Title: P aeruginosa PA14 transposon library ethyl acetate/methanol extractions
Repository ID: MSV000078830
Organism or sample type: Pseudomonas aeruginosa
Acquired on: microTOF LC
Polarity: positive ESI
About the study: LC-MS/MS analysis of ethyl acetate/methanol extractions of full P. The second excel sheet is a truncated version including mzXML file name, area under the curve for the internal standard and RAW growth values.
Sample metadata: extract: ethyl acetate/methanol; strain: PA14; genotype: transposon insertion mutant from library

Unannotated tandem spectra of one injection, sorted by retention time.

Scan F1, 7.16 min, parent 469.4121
> 33 %	172.112, 311.288, 368.347
8–33 %	99.086, 128.100, 140.144, 184.162, 267.258, 271.243, 312.295, 369.355, 427.316, 429.352, 467.331

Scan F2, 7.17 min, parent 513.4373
> 33 %	143.018, 174.147, 177.163, 200.069, 272.136, 286.213, 375.266, 442.325, 510.476, 510.824, 511.267

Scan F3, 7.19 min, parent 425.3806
> 33 %	423.324
8–33 %	107.089, 231.101, 393.268, 407.300
≤ 8 %	181.079, 249.959, 284.233, 311.215, 409.296

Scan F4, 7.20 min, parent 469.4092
> 33 %	116.076, 172.116, 311.308, 328.315, 368.352, 431.309
8–33 %	85.066, 309.183, 312.284, 313.299, 369.351, 425.307, 430.290, 467.322

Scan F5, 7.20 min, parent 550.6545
> 33 %	165.100, 298.344, 548.339
8–33 %	178.174, 197.186, 231.072, 287.196, 299.355, 393.156, 413.248, 445.092, 447.259, 510.335, 547.310

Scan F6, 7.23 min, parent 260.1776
> 33 %	146.062, 147.071, 175.064, 176.064, 186.051, 188.068, 189.073
8–33 %	133.053, 144.042, 158.060, 159.063, 181.071, 222.930, 258.142

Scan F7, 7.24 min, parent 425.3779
> 33 %	423.325
8–33 %	229.081, 352.222, 407.294
≤ 8 %	161.090, 226.743, 351.223, 365.235, 367.260, 377.233, 378.249, 392.336, 394.257

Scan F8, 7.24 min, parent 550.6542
> 33 %	298.352, 547.415
8–33 %	296.331, 326.374, 405.293, 493.416, 507.446

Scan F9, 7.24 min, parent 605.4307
> 33 %	225.078, 493.275, 545.375
8–33 %	93.064, 142.128, 177.147, 207.067, 226.078, 249.063, 276.041, 433.260, 546.391, 602.436, 603.413

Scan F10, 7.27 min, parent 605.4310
> 33 %	161.061, 189.056, 207.062, 225.075, 493.276, 545.374, 602.443
8–33 %	151.078, 179.071, 226.079, 299.143, 433.261, 546.395, 603.440

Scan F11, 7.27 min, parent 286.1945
> 33 %	175.063, 186.055
8–33 %	146.061, 147.072, 159.066, 160.086, 172.093, 174.047, 187.048, 188.070, 189.074, 200.061, 284.331
≤ 8 %	199.062

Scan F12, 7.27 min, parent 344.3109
> 33 %	328.267, 329.269
8–33 %	186.053, 230.177, 240.221, 241.249, 245.186, 272.211, 273.200, 287.208, 314.243, 331.282, 341.256, 342.246

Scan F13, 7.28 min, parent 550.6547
> 33 %	286.182, 298.344, 299.340, 467.172, 511.446, 547.392, 548.486
8–33 %	199.233, 357.288, 509.329

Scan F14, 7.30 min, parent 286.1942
> 33 %	175.063, 186.059, 201.073
8–33 %	106.090, 146.059, 159.067, 172.077, 174.055, 184.075, 187.069, 188.075, 189.074, 200.075, 215.074

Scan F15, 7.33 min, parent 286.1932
> 33 %	175.061, 186.054, 187.063
8–33 %	132.048, 158.057, 162.052, 172.085, 176.071, 188.077, 189.073, 190.083, 228.146, 273.221, 284.337

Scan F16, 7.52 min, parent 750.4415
> 33 %	709.382, 710.383, 711.382
8–33 %	693.359, 694.345, 712.375
≤ 8 %	211.111, 333.065, 363.146, 401.188, 525.980, 573.248, 695.345, 713.403

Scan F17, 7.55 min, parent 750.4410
> 33 %	709.377
8–33 %	693.342, 695.351, 710.380, 711.381, 712.391
≤ 8 %	331.147, 371.216, 424.179, 449.137, 487.164, 666.324, 694.350, 708.515

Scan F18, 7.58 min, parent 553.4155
> 33 %	313.182
8–33 %	263.203, 314.185, 550.631, 551.633
≤ 8 %	312.172, 316.183

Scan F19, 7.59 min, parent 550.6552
> 33 %	313.182
8–33 %	314.190
≤ 8 %	105.074, 233.112, 263.205, 297.330, 298.346, 312.167, 436.009, 481.273, 548.657

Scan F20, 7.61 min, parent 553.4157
> 33 %	313.181
8–33 %	314.187, 550.626, 551.630
≤ 8 %	264.205, 312.173, 551.386

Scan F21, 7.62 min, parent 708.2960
> 33 %	667.236, 668.234, 669.231
8–33 %	260.165, 299.031, 315.045, 415.115, 463.052, 611.174, 612.189, 651.199, 653.191, 670.231, 685.230

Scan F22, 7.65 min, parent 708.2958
> 33 %	667.235, 668.239
8–33 %	335.068, 433.125, 651.210, 652.200, 669.239
≤ 8 %	301.024, 315.035, 333.039, 344.040, 611.184, 629.175, 705.025

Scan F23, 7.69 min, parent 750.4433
> 33 %	709.383, 710.389, 711.372
8–33 %	205.087, 251.095, 331.144, 387.190, 405.217, 462.376, 520.175, 521.397, 712.386, 720.458, 748.498

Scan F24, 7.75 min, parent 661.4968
> 33 %	225.078, 601.449
8–33 %	134.070, 163.076, 177.045, 179.068, 189.048, 226.082, 243.091, 283.258, 292.188, 377.193, 473.102, 602.436

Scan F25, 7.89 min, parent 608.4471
> 33 %	197.098, 318.092, 523.234, 539.484, 564.258, 565.263, 565.430, 605.409
8–33 %	605.076

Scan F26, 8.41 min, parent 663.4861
> 33 %	439.197, 495.265, 496.268, 551.327, 552.330, 607.384
8–33 %	327.078, 363.178, 383.139, 384.142, 440.205, 497.279, 553.341, 608.395

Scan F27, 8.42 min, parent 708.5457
> 33 %	439.197, 495.260, 496.264, 551.327, 552.320, 607.390, 663.448
8–33 %	363.166, 383.143, 384.139, 440.204, 608.391, 664.443
≤ 8 %	307.091

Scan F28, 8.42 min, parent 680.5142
> 33 %	439.204, 495.264, 551.323, 607.391
8–33 %	383.140, 384.134, 440.206, 496.265, 552.333, 608.388, 663.452, 664.454
≤ 8 %	364.175, 526.676

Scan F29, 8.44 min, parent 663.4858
> 33 %	439.202, 495.265, 496.269, 551.327
8–33 %	383.142, 440.209, 552.331, 607.389, 608.400
≤ 8 %	326.731, 327.071, 364.189, 385.148, 553.330

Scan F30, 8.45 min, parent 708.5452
> 33 %	439.197, 495.262, 496.271, 551.325, 552.327, 607.392, 608.392, 663.455, 664.450
8–33 %	376.825, 383.133, 440.206, 609.406, 615.647
